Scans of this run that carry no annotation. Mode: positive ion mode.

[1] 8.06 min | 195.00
77.0404 17
91.0528 12
121.0992 43
153.0897 24
163.0784 79
165.0695 25
177.0878 100

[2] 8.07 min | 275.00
119.0835 11
130.0701 68
159.0916 100

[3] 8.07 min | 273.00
123.0830 100
151.0792 47
213.9863 56

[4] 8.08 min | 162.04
56.9404 3
70.0644 3
73.0280 100
116.0695 62
117.9792 7
131.9553 4
134.0692 15
144.0675 6

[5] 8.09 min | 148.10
130.0280 100

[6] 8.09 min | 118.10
55.9337 28
56.9431 6
58.0647 100
59.0723 30
59.9289 11
71.9285 27
72.9363 80
76.9285 7
89.9394 26
100.9436 2

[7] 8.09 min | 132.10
55.9345 15
55.9402 3
62.9258 16
71.9294 25
72.9305 11
72.9390 30
73.9384 35
89.9383 21
90.9008 100
90.9409 22
113.9557 12

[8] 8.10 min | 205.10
107.0858 45
118.0697 95
130.9237 100
131.0828 75
132.0770 75
144.0814 26
188.0707 60

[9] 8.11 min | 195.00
67.0572 55
77.0342 29
77.0394 59
79.0562 20
93.0758 43
107.0480 52
121.0975 74
163.0732 100
167.0711 29

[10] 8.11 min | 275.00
55.9341 37
130.0633 56
142.0604 20
185.9579 68
214.9162 24
229.0923 100
257.1017 79

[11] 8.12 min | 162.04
70.0616 4
70.0705 2
73.0275 100
91.0535 7
98.9638 5
116.0703 20

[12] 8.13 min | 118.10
55.9331 16
58.0639 100
58.9427 4
59.0720 35
59.9321 10
71.9293 43
72.9359 79
76.9300 11
89.9401 37
100.9409 5

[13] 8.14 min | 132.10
55.9354 20
62.9314 17
62.9792 6
71.9301 6
72.9351 47
73.9382 29
89.9378 27
90.9022 100
90.9734 7
113.9569 6

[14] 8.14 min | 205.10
55.9331 35
56.9421 23
118.0591 67
130.9234 91
146.0656 56
149.0215 57
205.0999 100

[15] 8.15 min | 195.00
91.0501 14
95.0483 22
121.0657 16
128.0638 8
130.0748 9
149.0982 18
163.0793 100

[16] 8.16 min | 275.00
130.0623 100
132.0787 29
171.0973 11
188.0703 46
217.0801 12
229.0954 25

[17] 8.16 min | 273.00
55.9342 8
81.0644 47
95.0862 41
123.0822 46
142.0622 37
155.0406 52
164.8709 54
169.0856 54
185.0641 43
255.1517 100

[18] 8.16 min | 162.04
70.0649 8
73.0282 100
116.0709 35
146.0899 7

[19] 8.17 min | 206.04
73.0279 100

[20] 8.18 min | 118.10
55.9337 26
56.9376 8
58.0649 100
59.0723 27
59.9301 5
71.9298 22
72.9378 89
76.9294 6
89.9416 12
100.9429 3

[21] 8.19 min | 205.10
72.9384 5
146.0577 100
159.0800 8
171.9492 12
188.0698 8
205.1033 34

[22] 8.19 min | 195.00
77.0362 26
91.0553 70
95.0484 14
149.0257 60
149.0938 12
152.0600 24
159.1165 49
163.0741 100
167.0630 13

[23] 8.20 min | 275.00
97.1027 5
118.0574 27
130.0666 100
132.0770 6
144.0509 6
146.0570 18
159.0910 28
216.9980 29
217.0776 18
229.0934 15

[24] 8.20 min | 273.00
97.0631 32
147.1149 59
182.9978 66
183.0446 44
227.0278 49
227.1267 24
237.1471 100

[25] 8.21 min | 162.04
55.9344 4
70.0662 16
73.0280 100
79.0563 4
98.9561 2
116.0640 5
116.0698 22
134.0645 5
146.0793 3
153.0225 11

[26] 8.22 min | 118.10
55.9333 27
56.9444 9
58.0666 100
59.0737 36
59.9343 3
71.9291 53
72.9367 77
76.9296 23
89.9396 29

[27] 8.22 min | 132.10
55.9323 40
56.9325 12
62.9282 26
71.9283 43
72.9347 84
73.9330 14
73.9401 53
86.0954 7
89.9419 66
90.9022 100
90.9397 8
113.9611 22

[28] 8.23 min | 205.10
72.0420 8
91.0548 26
115.0555 20
116.0578 59
123.0823 40
130.9182 10
149.0227 100

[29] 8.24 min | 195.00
93.0681 49
95.0518 100
121.1007 28
149.0957 94
154.0641 32

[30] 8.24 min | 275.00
130.0642 100
159.0980 19
229.1009 7
257.1744 8

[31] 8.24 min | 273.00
95.0834 100
254.8735 61
255.1636 61

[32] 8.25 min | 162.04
70.0661 18
73.0278 100
98.9692 10
116.0690 48
144.0643 9
146.0943 3
153.0222 6

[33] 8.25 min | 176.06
55.9324 100

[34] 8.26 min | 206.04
73.0252 100

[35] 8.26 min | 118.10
55.9326 17
58.0645 100
59.0715 16
59.9276 6
61.9246 5
71.9291 22
72.0820 5
72.9367 81
76.9308 14
89.9392 17

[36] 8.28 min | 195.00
81.0661 28
91.0512 50
93.0673 62
135.0401 24
135.1106 24
149.0626 38
149.0850 13
163.0721 100
177.0865 42

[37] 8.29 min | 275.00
130.0617 75
175.0039 87
200.8617 62
229.0968 100

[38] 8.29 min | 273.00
81.0312 38
81.0690 56
95.0859 41
107.0477 43
123.0796 69
126.0564 47
141.0040 74
151.0806 77
169.0872 81
254.8736 67
255.1723 100

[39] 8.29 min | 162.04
70.0686 6
73.0284 100
91.0528 3
116.0699 20
116.0835 6

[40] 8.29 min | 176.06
55.9339 100

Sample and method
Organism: Mus musculus
Acquired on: ABI Sciex 5600 TripleTOF
Study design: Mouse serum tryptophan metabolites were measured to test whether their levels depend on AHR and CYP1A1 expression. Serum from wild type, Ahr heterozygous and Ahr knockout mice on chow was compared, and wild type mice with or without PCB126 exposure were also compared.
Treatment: none (chow diet)
Genotype: wild type
Material: serum
This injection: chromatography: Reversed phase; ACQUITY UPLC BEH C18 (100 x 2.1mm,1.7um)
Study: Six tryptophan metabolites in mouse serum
